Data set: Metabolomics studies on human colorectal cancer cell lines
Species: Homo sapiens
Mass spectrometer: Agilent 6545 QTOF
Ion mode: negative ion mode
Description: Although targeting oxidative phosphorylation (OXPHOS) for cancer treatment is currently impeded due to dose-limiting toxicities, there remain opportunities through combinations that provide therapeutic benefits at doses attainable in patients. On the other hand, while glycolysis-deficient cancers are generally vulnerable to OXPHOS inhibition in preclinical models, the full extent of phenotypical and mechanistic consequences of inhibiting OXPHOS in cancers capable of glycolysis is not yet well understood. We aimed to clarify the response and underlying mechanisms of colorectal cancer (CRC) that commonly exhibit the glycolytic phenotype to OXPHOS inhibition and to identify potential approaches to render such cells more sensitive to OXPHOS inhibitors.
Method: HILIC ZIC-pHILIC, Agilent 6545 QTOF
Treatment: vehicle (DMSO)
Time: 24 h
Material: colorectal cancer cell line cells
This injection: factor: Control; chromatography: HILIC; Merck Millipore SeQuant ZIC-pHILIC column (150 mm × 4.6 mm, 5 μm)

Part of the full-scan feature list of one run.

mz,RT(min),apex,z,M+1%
224.916,18.39,3.1e3,-,-
286.890,18.39,2.8e3,-,-
560.899,18.41,5.8e3,-,-
294.922,18.41,3.3e3,-,-
426.020,18.41,2.2e3,-,-
417.094,18.42,3.0e3,1,39
527.969,18.43,8.6e3,1,19
156.948,18.43,3.9e3,-,-
234.925,18.43,3.8e3,-,-
330.999,18.43,2.4e3,-,-
264.907,18.43,2.3e3,-,-
234.922,18.44,3.4e3,-,-
852.105,18.44,2.8e3,-,-
382.549,18.45,3.6e3,-,-
382.572,18.45,2.4e3,-,-
330.979,18.47,4.0e3,-,-
571.931,18.50,2.7e3,-,-
507.015,18.50,2.5e3,-,-
549.950,18.51,4.3e3,-,-
134.047,18.53,4.8e3,-,-
134.062,18.53,2.4e3,-,-
257.924,18.60,2.4e3,-,-
334.062,18.62,2.6e3,-,-
1047.902,18.62,2.5e3,-,-
111.001,18.63,2.2e3,-,-
334.916,18.64,3.9e3,-,-
400.889,18.64,3.1e3,-,-
333.079,18.65,8.8e3,1,13
562.898,18.67,3.3e3,-,-
135.032,18.67,2.9e3,-,-
394.997,18.67,2.3e3,-,-
194.939,18.68,2.9e3,-,-
116.021,18.68,2.4e3,-,-
135.019,18.69,4.9e3,-,-
128.021,18.69,3.3e3,-,-
89.037,18.70,1.0e4,-,-
86.012,18.70,4.2e3,-,-
116.007,18.70,4.0e3,-,-
445.052,18.70,3.6e3,-,-
188.955,18.74,5.8e3,-,-
87.009,18.74,2.4e3,-,-
352.862,18.74,2.1e3,-,-
154.994,18.76,4.0e3,-,-
163.024,18.76,3.7e3,-,-
71.024,18.77,8.9e3,-,-
236.988,18.77,3.2e3,-,-
331.000,18.77,2.3e3,-,-
956.970,18.79,2.0e3,-,-
90.025,18.81,2.4e3,-,-
444.995,18.81,2.2e3,-,-
241.013,18.83,2.1e3,-,-
394.997,18.86,2.6e3,-,-
424.975,18.86,2.3e3,-,-
560.899,18.87,5.2e3,-,-
587.028,18.87,3.7e3,-,-
400.889,18.87,3.2e3,-,-
609.009,18.87,2.7e3,-,-
111.019,18.87,2.4e3,-,-
402.994,18.88,7.8e3,-,-
241.011,18.94,2.5e3,-,-
234.941,18.96,2.6e3,-,-
257.929,19.00,2.8e3,-,-
294.922,19.03,4.3e3,-,-
238.997,19.04,2.4e3,-,-
400.890,19.05,2.5e3,-,-
417.072,19.06,6.1e3,-,-
120.053,19.06,4.4e3,-,-
189.050,19.07,3.7e3,-,-
100.986,19.07,2.9e3,-,-
350.870,19.07,2.3e3,-,-
115.934,19.07,2.1e3,-,-
138.940,19.08,2.6e3,-,-
231.004,19.08,2.4e3,-,-
100.934,19.09,2.7e3,-,-
362.050,19.11,7.4e3,1,18
310.922,19.11,3.5e3,1,21
144.975,19.11,2.8e3,-,-
380.015,19.11,2.8e3,-,-
146.041,19.13,2.1e3,-,-
416.840,19.13,2.1e3,-,-
352.097,19.14,3.5e3,-,-
394.997,19.14,2.3e3,-,-
370.867,19.14,2.1e3,-,-
189.052,19.15,5.2e3,-,-
293.890,19.15,2.3e3,-,-
259.920,19.15,2.1e3,-,-
362.071,19.16,3.9e3,-,-
336.898,19.16,3.6e3,-,-
138.938,19.21,2.6e3,-,-
560.898,19.23,5.5e3,-,-
258.940,19.23,4.8e3,-,-
562.899,19.23,2.3e3,-,-
131.007,19.24,2.1e3,-,-
234.925,19.25,6.2e3,-,-
425.080,19.25,2.5e3,-,-
391.907,19.25,2.3e3,-,-
275.108,19.26,2.2e3,-,-
120.053,19.27,4.5e3,-,-
257.929,19.27,2.5e3,-,-
221.059,19.27,2.4e3,-,-
